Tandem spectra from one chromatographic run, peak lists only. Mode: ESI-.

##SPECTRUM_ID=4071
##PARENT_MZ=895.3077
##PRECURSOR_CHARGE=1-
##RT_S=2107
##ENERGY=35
#peak_mz|I
405.000|2277
445.217|10000
447.157|393
448.662|1881
449.267|721
543.111|239
546.300|219
575.979|264
733.064|331
765.281|275
850.803|228

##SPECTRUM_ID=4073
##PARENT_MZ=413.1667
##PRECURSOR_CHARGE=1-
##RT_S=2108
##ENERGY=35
#peak_mz|I
138.986|2042
209.077|4299
231.239|1304
307.211|1708
328.772|4312
367.189|10000
377.217|1398

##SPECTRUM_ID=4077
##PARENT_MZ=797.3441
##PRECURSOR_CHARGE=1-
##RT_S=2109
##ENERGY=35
#peak_mz|I
238.878|802
279.331|1411
319.047|1732
329.283|891
360.931|763
366.004|1542
376.797|803
393.199|743
413.162|978
429.026|785
459.059|934
467.232|3049
501.094|1302
511.485|721
517.261|1064
553.347|1238
597.144|760
599.187|1410
603.534|847
635.105|2820
678.990|1444
683.082|1011
707.425|2267
709.181|2230
736.901|1033
753.255|2751
776.023|2751
779.258|10000

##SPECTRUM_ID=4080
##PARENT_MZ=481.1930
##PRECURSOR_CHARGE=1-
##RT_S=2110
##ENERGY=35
#peak_mz|I
156.994|1820
161.056|2810
173.157|472
174.997|3394
190.985|578
283.164|369
293.285|488
305.319|4832
311.037|754
319.161|5439
335.134|2469
349.291|3809
363.281|2734
364.178|1180
365.264|757
375.008|697
391.345|911
401.309|1176
409.350|681
417.262|522
419.209|773
421.301|7231
434.651|1633
435.252|3687
437.142|367
445.209|1942
462.079|623
463.266|10000

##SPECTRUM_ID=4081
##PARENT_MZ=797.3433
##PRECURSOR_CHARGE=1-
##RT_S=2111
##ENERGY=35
#peak_mz|I
374.296|4377
419.095|3083
445.172|2183
448.689|1604
467.117|5957
468.089|2073
479.447|2025
516.951|3379
519.798|4639
553.010|4146
615.021|2000
621.200|3943
634.177|2529
659.359|7119
675.399|3440
681.436|1797
705.443|1797
707.543|1691
709.113|1995
711.223|3906
727.245|1500
732.480|5083
734.483|1555
737.112|2622
753.232|5000
765.773|1628
774.394|4375
779.294|10000

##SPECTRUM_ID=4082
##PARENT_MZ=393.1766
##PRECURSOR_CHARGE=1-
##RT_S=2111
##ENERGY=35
#peak_mz|I
167.796|2852
179.941|5791
187.888|1080
209.151|4521
224.984|2283
225.963|1274
290.196|9600
302.157|1177
336.181|2448
346.020|2554
348.133|10000
349.273|3840
362.036|1783
374.109|1075
376.156|5884

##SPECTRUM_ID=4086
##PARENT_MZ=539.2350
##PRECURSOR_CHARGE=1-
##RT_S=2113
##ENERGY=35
#peak_mz|I
377.225|472
493.207|10000
521.390|205

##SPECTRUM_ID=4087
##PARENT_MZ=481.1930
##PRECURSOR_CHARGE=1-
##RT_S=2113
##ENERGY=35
#peak_mz|I
147.053|379
156.949|1804
160.994|2299
162.999|520
175.007|4163
193.082|343
215.168|372
293.238|360
305.187|4229
319.116|4580
335.102|2981
345.231|445
349.218|2073
363.293|2472
364.217|4963
365.231|1170
375.137|690
392.235|341
401.293|1382
409.300|527
417.257|619
419.268|337
421.243|6406
434.282|1140
435.173|2837
437.257|1189
445.223|2258
463.211|10000

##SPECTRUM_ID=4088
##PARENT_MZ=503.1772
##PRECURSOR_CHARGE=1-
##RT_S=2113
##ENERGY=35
#peak_mz|I
153.871|292
156.870|889
161.009|1599
165.138|495
173.105|255
175.055|2306
261.191|361
309.228|562
327.111|2072
337.243|395
341.089|217
367.170|363
385.143|1945
397.159|811
413.222|342
417.183|374
423.248|966
427.170|446
441.198|2178
443.253|6807
455.255|249
457.052|740
459.213|475
461.451|1907
467.181|3147
475.339|458
485.229|10000
486.056|267

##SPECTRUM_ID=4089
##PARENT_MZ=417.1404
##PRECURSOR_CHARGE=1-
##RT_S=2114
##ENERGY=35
#peak_mz|I
148.002|464
149.144|1826
152.082|979
153.097|834
158.989|249
160.916|1294
163.165|464
177.075|351
179.133|951
197.903|297
206.940|212
220.924|918
225.079|759
235.166|212
241.056|3877
255.215|1136
275.042|278
281.333|292
284.994|248
292.936|2664
297.137|279
311.206|10000
323.074|229
342.652|229
371.302|289
387.417|457
389.300|211
399.287|558

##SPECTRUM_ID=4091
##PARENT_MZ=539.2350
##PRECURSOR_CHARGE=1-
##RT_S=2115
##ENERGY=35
#peak_mz|I
215.153|263
363.184|256
377.246|580
493.296|10000
495.211|226
521.369|305

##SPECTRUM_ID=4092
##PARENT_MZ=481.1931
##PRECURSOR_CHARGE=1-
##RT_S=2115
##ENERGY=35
#peak_mz|I
148.889|704
156.877|1586
160.924|1663
163.095|428
175.094|1581
191.098|421
203.250|536
215.054|445
305.268|3372
319.147|10000
335.272|2581
345.270|718
349.115|1761
361.337|388
363.205|1884
364.197|2228
365.257|2496
385.186|824
391.231|967
401.200|486
409.009|387
420.672|875
421.298|5132
434.491|2815
435.484|1694
445.267|1119
453.472|481
463.207|7173

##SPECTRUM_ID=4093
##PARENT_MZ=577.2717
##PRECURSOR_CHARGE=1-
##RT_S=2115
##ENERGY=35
#peak_mz|I
531.293|10000
533.119|306

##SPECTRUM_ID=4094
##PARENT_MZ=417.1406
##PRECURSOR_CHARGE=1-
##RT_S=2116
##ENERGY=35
#peak_mz|I
148.972|2031
150.989|1744
152.011|3987
153.154|853
159.056|262
161.013|1455
162.983|446
175.121|610
179.080|847
186.958|637
212.253|271
221.161|1093
239.237|321
241.048|2849
242.298|214
263.055|404
266.939|287
270.921|339
274.927|272
285.023|1135
293.111|2168
311.060|10000
371.270|294
373.083|1166
374.198|300
386.937|324
399.166|953
401.306|350

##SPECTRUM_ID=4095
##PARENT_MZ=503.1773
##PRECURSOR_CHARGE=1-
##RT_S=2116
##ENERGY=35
#peak_mz|I
157.019|967
159.021|234
160.923|1321
173.157|402
175.039|2242
179.942|218
261.141|307
309.197|257
327.158|1279
337.136|990
341.220|259
369.139|351
381.077|520
383.203|246
385.126|1467
387.307|275
397.236|3086
417.167|293
423.353|928
441.197|1752
443.233|5542
445.304|212
447.216|210
457.064|4126
459.343|1158
461.178|2834
467.231|2168
485.213|10000

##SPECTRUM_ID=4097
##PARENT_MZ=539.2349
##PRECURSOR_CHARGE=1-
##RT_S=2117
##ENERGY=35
#peak_mz|I
215.151|609
363.319|621
377.149|2036
493.224|10000
495.006|208
521.166|526

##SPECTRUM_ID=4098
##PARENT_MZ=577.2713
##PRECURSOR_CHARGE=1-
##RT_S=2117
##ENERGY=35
#peak_mz|I
531.351|10000
533.080|252

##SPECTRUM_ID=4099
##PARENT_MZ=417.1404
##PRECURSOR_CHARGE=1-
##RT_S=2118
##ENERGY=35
#peak_mz|I
131.095|480
149.137|1666
151.136|691
152.053|2556
153.118|1617
163.005|1469
174.977|1037
178.913|1758
187.154|437
191.139|1130
193.162|1011
219.050|1080
220.748|2615
241.115|8037
243.118|346
255.271|1735
267.291|1788
283.205|1060
285.181|5713
292.833|1412
311.010|10000
327.134|797
329.220|603
356.324|509
371.346|692
385.214|515
387.431|497
399.221|1808

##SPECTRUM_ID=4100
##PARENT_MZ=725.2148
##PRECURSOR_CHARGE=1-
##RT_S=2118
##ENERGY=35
#peak_mz|I
285.217|2036
329.160|1335
337.035|1400
361.154|1105
457.033|2096
466.408|1226
517.018|6567
517.682|1171
536.129|966
543.379|2178
548.169|1631
549.354|4050
558.234|983
563.300|2174
605.081|1367
634.469|2529
637.340|1057
639.513|1547
651.101|2847
665.248|1172
678.288|1466
679.084|10000
680.399|6680
681.207|8154
695.483|997
705.894|1072
706.495|1702
707.249|1475

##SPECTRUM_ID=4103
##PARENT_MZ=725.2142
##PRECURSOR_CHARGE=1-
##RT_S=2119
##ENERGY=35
#peak_mz|I
291.226|531
413.192|738
417.173|486
429.322|481
439.223|1848
457.067|541
506.348|511
516.944|3513
528.304|414
543.073|493
545.455|405
549.127|2966
551.212|703
563.253|1360
585.424|853
627.224|903
636.651|533
639.326|650
663.420|1528
664.795|420
678.979|10000
680.203|1982
681.313|7412
689.288|702
695.573|972
702.810|621
706.188|463
707.429|1780

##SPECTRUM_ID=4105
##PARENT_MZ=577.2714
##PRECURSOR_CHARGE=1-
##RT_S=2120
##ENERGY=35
#peak_mz|I
445.255|254
493.222|218
531.321|10000
533.128|436
559.313|453

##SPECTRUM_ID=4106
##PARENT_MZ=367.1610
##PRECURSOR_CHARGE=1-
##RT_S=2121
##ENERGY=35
#peak_mz|I
161.029|955
233.004|206
235.212|10000

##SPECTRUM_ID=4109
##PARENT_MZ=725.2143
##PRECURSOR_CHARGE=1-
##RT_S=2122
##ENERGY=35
#peak_mz|I
295.240|1058
299.128|3459
307.875|1004
337.214|2954
401.409|1614
429.330|1641
457.327|2155
517.052|8823
533.105|1714
543.116|1292
548.872|1554
549.507|1027
578.874|1718
590.290|1261
601.165|1798
619.386|1234
627.293|1105
633.158|881
639.390|1099
646.462|875
664.278|1667
678.508|6226
679.201|10000
680.208|5142
681.213|7310
687.647|1707
706.419|3611
707.258|2457

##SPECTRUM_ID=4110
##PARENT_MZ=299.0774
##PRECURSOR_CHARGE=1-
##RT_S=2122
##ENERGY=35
#peak_mz|I
136.978|10000
284.233|479

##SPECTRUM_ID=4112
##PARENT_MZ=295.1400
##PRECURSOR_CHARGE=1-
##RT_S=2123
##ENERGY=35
#peak_mz|I
100.964|6025
105.065|10000
193.079|1400
207.240|313
234.984|240
250.129|385
251.221|1484
277.164|211

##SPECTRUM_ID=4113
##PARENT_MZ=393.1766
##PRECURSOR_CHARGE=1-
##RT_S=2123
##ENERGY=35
#peak_mz|I
112.998|812
143.130|657
161.947|472
179.100|1216
179.929|303
226.153|483
263.136|870
264.225|707
274.060|735
275.331|352
290.253|1172
304.210|208
312.127|242
322.259|349
334.108|439
336.167|1138
348.212|10000
349.993|867
364.218|1110
376.230|2454

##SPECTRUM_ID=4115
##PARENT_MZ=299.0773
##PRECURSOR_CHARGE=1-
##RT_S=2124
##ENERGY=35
#peak_mz|I
136.966|10000

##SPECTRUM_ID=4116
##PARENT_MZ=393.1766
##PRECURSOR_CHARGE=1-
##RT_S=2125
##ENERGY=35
#peak_mz|I
160.939|200
178.897|1443
225.157|213
263.179|388
335.098|225
347.149|10000
349.251|246
375.260|605

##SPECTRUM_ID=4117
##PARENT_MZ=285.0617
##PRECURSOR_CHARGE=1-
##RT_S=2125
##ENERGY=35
#peak_mz|I
109.051|659
151.035|314
152.056|2808
152.999|10000
163.068|342
164.884|591
178.957|212
225.089|237

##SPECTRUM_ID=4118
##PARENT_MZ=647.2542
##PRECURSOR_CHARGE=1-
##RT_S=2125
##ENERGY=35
#peak_mz|I
197.085|531
235.240|657
276.906|932
285.026|1201
299.191|7769
347.259|526
369.043|645
429.177|598
443.289|4836
444.136|453
445.370|1168
471.338|555
483.214|1066
484.972|2051
516.842|452
542.291|543
561.292|959
563.289|707
575.516|534
587.346|935
601.300|974
603.318|1743
608.360|1033
611.278|3660
616.259|1049
624.834|699
629.270|10000
629.997|1006

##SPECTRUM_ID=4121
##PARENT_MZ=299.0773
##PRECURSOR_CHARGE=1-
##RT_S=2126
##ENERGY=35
#peak_mz|I
93.038|235
136.974|10000

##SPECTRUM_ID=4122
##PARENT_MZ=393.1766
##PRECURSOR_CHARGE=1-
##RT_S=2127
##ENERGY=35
#peak_mz|I
142.971|299
161.081|489
178.968|925
193.042|237
195.026|322
207.017|331
225.210|446
237.165|233
240.831|270
249.121|656
263.130|1015
269.157|257
289.308|1061
291.175|265
305.227|577
321.298|295
335.230|1161
347.126|10000
349.245|1993
363.269|695
375.270|3616

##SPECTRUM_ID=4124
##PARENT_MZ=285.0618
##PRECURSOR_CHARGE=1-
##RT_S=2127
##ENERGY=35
#peak_mz|I
108.021|260
108.976|619
151.106|389
151.964|2373
152.932|10000
163.119|346
165.021|609
178.995|277
225.142|340

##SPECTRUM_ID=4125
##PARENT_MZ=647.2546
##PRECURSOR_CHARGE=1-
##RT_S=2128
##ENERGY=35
#peak_mz|I
273.210|811
276.978|600
285.203|662
299.094|6719
307.220|1233
309.190|537
318.722|376
337.288|840
347.099|362
421.017|676
443.312|4814
445.333|1305
467.088|479
477.141|623
485.334|2036
505.215|959
509.224|10000
517.904|1113
525.495|380
549.364|494
560.993|655
563.243|934
572.725|1238
581.276|1075
601.336|881
603.028|3823
611.270|6416
629.234|2974

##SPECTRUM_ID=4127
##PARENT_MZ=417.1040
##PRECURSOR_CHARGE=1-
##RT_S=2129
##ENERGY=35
#peak_mz|I
123.062|242
133.062|340
151.027|1730
151.980|4597
153.061|559
163.000|2023
175.117|438
177.082|643
179.031|1790
193.127|305
206.934|825
219.060|476
223.133|580
225.048|205
241.135|10000
267.087|781
285.091|3945
373.130|657
399.117|1271

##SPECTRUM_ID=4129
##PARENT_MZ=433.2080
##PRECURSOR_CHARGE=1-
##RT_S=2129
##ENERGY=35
#peak_mz|I
130.866|723
149.148|654
160.866|944
178.961|10000
181.044|474
197.089|1743
207.070|350
249.048|375
253.306|2059
255.112|1672
257.042|418
261.249|297
268.756|873
271.080|1782
276.951|503
283.099|481
301.201|2212
310.996|618
335.060|590
355.104|321
359.393|514
361.426|451
373.238|376
387.177|1333
389.175|2091
403.308|1591
415.133|1897
418.220|403

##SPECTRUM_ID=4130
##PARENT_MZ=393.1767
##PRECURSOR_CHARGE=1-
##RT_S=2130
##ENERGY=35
#peak_mz|I
124.909|361
128.948|224
191.106|444
193.219|748
201.031|746
204.998|321
213.114|979
225.221|1454
235.021|527
249.073|1799
259.180|490
261.046|268
263.152|6128
274.926|635
282.980|324
288.691|379
289.352|1248
291.079|214
303.284|524
305.115|1876
321.155|1023
324.260|466
330.900|1833
335.084|3411
347.187|4307
349.217|7559
363.171|4492
375.291|10000

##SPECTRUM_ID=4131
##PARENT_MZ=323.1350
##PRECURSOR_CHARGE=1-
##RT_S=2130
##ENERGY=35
#peak_mz|I
101.045|6396
113.067|7432
118.983|10000
125.055|966
130.959|2498
143.043|4590
148.900|1418
161.062|4751
178.998|4519
190.989|268
193.041|277
244.069|409
245.168|280
260.911|323
279.114|748
295.143|320

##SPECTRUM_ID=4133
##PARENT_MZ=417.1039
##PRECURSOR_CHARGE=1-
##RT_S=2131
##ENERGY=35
#peak_mz|I
123.025|282
133.004|389
151.018|1874
151.953|4739
153.080|759
163.024|1895
175.076|489
177.023|776
179.096|1727
193.098|387
207.037|853
218.995|528
223.097|474
241.159|10000
267.099|993
285.159|4053
373.185|649
399.163|1087

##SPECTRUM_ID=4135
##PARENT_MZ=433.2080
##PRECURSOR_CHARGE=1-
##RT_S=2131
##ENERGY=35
#peak_mz|I
139.053|321
178.829|10000
182.014|408
192.990|1338
219.016|607
271.276|703
285.314|703
301.295|364
315.192|859
327.139|868
343.350|3855
345.191|450
353.050|1991
357.256|704
361.244|1116
369.212|406
373.213|701
386.176|873
397.006|873
415.292|1462

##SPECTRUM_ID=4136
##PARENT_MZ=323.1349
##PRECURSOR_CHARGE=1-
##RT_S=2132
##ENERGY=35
#peak_mz|I
95.032|300
97.006|217
100.962|5332
112.929|10000
115.005|235
118.939|9287
125.043|585
130.880|2317
142.945|7051
148.960|1371
161.104|6162
179.032|4019
243.999|926
245.086|763
279.064|336

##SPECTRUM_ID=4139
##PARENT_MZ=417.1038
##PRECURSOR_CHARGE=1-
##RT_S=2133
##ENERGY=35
#peak_mz|I
123.035|306
132.925|342
135.053|222
151.049|2325
151.954|4197
153.046|757
163.083|1957
175.093|521
177.108|692
178.982|1627
193.173|360
204.979|238
207.128|850
219.016|690
223.109|571
225.192|317
241.090|10000
267.132|1041
285.110|4492
373.260|642
399.152|954

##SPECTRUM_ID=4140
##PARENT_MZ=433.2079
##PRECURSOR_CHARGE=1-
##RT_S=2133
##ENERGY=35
#peak_mz|I
168.067|930
179.028|10000
196.969|592
253.155|1126
257.019|537
303.264|1848
315.161|2235
343.301|533
373.338|650
387.094|2019
389.172|1019
403.274|965
415.258|3411

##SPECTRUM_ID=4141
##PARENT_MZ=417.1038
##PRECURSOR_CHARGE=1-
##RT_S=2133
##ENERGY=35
#peak_mz|I
123.016|207
133.031|296
151.096|2008
152.063|4587
152.993|1161
163.037|1886
164.079|274
175.019|419
177.021|850
179.017|1578
193.100|260
207.004|684
219.116|578
223.180|486
225.090|341
241.047|10000
242.119|1151
267.040|1003
285.051|4031
286.152|567
373.214|523
399.091|964
400.176|207

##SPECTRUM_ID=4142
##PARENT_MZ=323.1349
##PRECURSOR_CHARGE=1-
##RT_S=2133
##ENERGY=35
#peak_mz|I
96.856|229
101.009|5918
112.898|10000
114.868|204
117.101|201
118.989|9946
124.919|933
130.978|3215
143.005|7227
148.948|1993
160.981|5625
178.950|3999
244.132|978
245.038|286

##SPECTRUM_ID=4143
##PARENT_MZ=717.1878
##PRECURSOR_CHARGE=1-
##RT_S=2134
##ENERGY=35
#peak_mz|I
374.916|1139
393.050|944
417.218|3877
465.321|2107
498.715|1039
505.356|1492
516.927|2345
527.497|2532
541.472|1129
554.511|3167
555.345|3425
573.486|2399
579.232|2585
594.303|1527
595.510|1111
597.073|3508
601.381|2068
617.429|1009
631.128|2168
636.949|2216
655.111|3564
671.267|1661
673.250|7744
681.313|3440
684.656|1608
689.418|3748
699.347|10000
707.641|2089

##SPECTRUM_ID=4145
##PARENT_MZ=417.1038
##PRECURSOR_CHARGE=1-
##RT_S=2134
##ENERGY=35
#peak_mz|I
123.030|246
133.097|231
151.128|2197
152.023|4714
152.992|1176
163.064|1987
164.079|224
174.974|415
177.143|827
179.001|1794
180.100|201
193.036|273
207.087|621
219.141|612
223.138|487
225.148|265
241.108|10000
242.087|1056
267.085|1005
285.069|3945
286.143|506
373.173|513
399.158|1120
400.231|236

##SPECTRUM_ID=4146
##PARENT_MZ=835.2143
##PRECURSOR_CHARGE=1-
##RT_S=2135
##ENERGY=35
#peak_mz|I
339.002|557
383.067|542
417.046|10000
417.673|633
433.108|601
441.117|1000
471.340|1439
496.978|537
533.942|387
535.392|1165
537.582|479
611.176|987
653.268|534
659.532|407
697.495|480
715.209|575
726.302|689
727.405|1040
728.492|585
729.466|597
737.075|575
745.338|1737
747.299|484
771.162|647
775.524|450
799.207|934
816.447|989
817.354|1216

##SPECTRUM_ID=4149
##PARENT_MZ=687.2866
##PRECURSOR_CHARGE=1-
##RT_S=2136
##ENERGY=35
#peak_mz|I
282.855|255
298.992|1597
323.131|316
361.091|2085
387.237|826
389.111|245
469.145|316
470.417|605
477.428|585
491.281|280
505.313|469
507.307|2280
511.277|577
513.162|640
517.471|237
523.425|979
525.230|10000
527.065|245
543.181|781
569.304|316
593.224|648
626.517|969
627.242|1663
643.297|1404
651.380|890
652.659|298
667.526|598
669.165|4023

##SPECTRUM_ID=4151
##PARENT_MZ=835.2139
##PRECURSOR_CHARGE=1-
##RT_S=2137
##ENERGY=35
#peak_mz|I
285.318|462
345.246|242
417.045|10000
418.391|817
425.091|451
473.124|1055
519.512|201
535.325|681
541.172|293
571.074|232
653.373|244
727.534|206
739.398|221
745.347|672
773.676|205
799.543|1061
817.244|665

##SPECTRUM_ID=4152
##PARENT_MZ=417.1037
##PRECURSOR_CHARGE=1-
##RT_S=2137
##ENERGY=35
#peak_mz|I
123.082|251
133.094|447
151.110|2369
151.987|5107
152.994|1315
163.026|1932
164.106|315
175.086|409
176.971|958
179.042|1851
180.080|285
193.156|220
205.159|203
207.088|728
219.019|645
223.049|564
225.162|320
241.045|10000
242.093|1901
266.984|910
268.070|249
285.090|4382
286.145|1056
373.095|461
399.189|881
400.106|299

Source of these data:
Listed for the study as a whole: Petroselinum crispum, blank sample
Instrument: LTQ-FT (Thermo Fisher Scientific)
Sample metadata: organism: Petroselinum crispum; cultivar: Paramount; tissue: shoot
Title: LC-MS analysis of parsley
